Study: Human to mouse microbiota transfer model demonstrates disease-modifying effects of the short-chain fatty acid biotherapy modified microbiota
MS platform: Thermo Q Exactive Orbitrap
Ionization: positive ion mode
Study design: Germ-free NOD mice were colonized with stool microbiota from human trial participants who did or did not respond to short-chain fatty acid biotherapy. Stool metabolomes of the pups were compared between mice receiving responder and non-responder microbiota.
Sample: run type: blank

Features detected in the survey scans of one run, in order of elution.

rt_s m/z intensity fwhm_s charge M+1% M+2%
9 103.087 1.9e5 5 - - -
26 340.316 9.1e4 31 - - -
35 340.226 1.3e5 19 - - -
38 103.087 2.0e5 4 - - -
38 128.082 1.8e5 4 - - -
38 110.072 1.4e5 7 - - -
39 340.192 1.3e5 32 - - -
43 227.139 9.0e4 33 - - -
56 137.082 1.1e5 5 - - -
60 103.087 1.9e5 5 - - -
70 340.227 1.2e5 8 - - -
72 233.916 1.4e5 17 - - -
74 340.192 1.2e5 18 - - -
74 340.317 8.9e4 9 - - -
77 103.087 4.1e5 4 - - -
77 119.082 2.2e5 7 - - -
77 128.082 1.8e5 4 - - -
77 110.072 1.6e5 7 - - -
77 340.340 9.7e4 16 - - -
81 453.278 1.1e5 29 - - -
94 340.317 8.7e4 22 - - -
95 340.294 1.3e5 11 - - -
95 227.152 9.2e4 112 - - -
99 128.082 1.5e5 6 - - -
105 340.329 9.5e4 6 - - -
105 356.857 8.6e4 65 - - -
106 340.204 1.3e5 25 - - -
108 103.087 3.4e5 4 - - -
110 340.303 1.5e5 60 - - -
116 340.226 1.4e5 19 - - -
117 103.087 2.7e5 5 - - -
117 233.915 1.1e5 9 - - -
124 227.140 8.9e4 25 - - -
125 453.278 1.0e5 29 - - -
125 340.192 8.5e4 8 - - -
126 103.087 2.0e5 13 - - -
127 122.072 4.1e5 4 - - -
127 110.072 3.6e5 5 - - -
127 156.077 3.5e5 4 - - -
127 151.098 3.4e5 4 - - -
127 125.083 3.1e5 7 - - -
127 126.067 3.1e5 7 - - -
127 124.087 3.1e5 4 - - -
127 146.093 3.0e5 165 - - -
127 138.067 2.8e5 6 - - -
127 145.098 2.7e5 4 - - -
127 136.087 2.7e5 5 - - -
127 127.087 2.6e5 4 - - -
127 117.066 2.6e5 9 - - -
127 128.082 2.3e5 5 - - -
127 166.098 2.3e5 4 - - -
127 125.071 2.2e5 5 - - -
127 176.093 1.9e5 4 - - -
127 164.093 1.8e5 4 - - -
127 206.104 1.8e5 6 - - -
127 143.082 1.7e5 5 - - -
127 100.040 1.5e5 5 - - -
127 99.055 1.4e5 6 - - -
127 168.114 1.3e5 5 - - -
127 188.093 1.3e5 8 - - -
127 141.066 1.2e5 4 - - -
127 142.098 1.2e5 6 - - -
127 236.114 1.2e5 5 - - -
127 182.104 1.2e5 6 - - -
127 232.119 1.1e5 8 - - -
127 221.117 1.0e5 10 - - -
127 115.087 9.0e4 11 - - -
127 203.107 8.7e4 88 - - -
135 340.316 8.9e4 5 - - -
139 340.328 9.6e4 9 - - -
146 85.076 1.1e5 12 - - -
148 340.303 1.5e5 13 - - -
156 140.082 4.5e5 4 - - -
156 137.082 2.2e5 5 - - -
156 138.067 1.9e5 6 - - -
156 126.067 1.9e5 6 - - -
156 152.082 1.4e5 5 - - -
156 209.103 1.2e5 6 - - -
156 143.082 1.1e5 6 - - -
156 166.098 1.0e5 28 - - -
156 176.092 9.6e4 22 - - -
156 206.103 9.6e4 12 - - -
156 195.089 9.5e4 6 - - -
162 233.915 1.1e5 12 - - -
173 340.192 1.3e5 15 - - -
174 413.289 9.3e4 45 - - -
176 453.278 1.0e5 47 - - -
179 103.087 3.5e5 5 - - -
184 128.082 1.5e5 17 - - -
184 122.072 1.5e5 19 - - -
189 340.226 1.2e5 11 - - -
189 1194.820 2.5e5 13 1 85 -
189 926.270 2.1e5 13 1 45 -
189 701.411 2.0e5 10 - - -
189 1073.308 1.1e5 12 - - -
189 188.104 9.5e4 35 - - -
189 1148.330 8.7e4 13 - - -
190 850.251 3.1e5 14 1 79 77
190 999.292 1.7e5 16 - - -
190 998.290 1.6e5 16 - - -
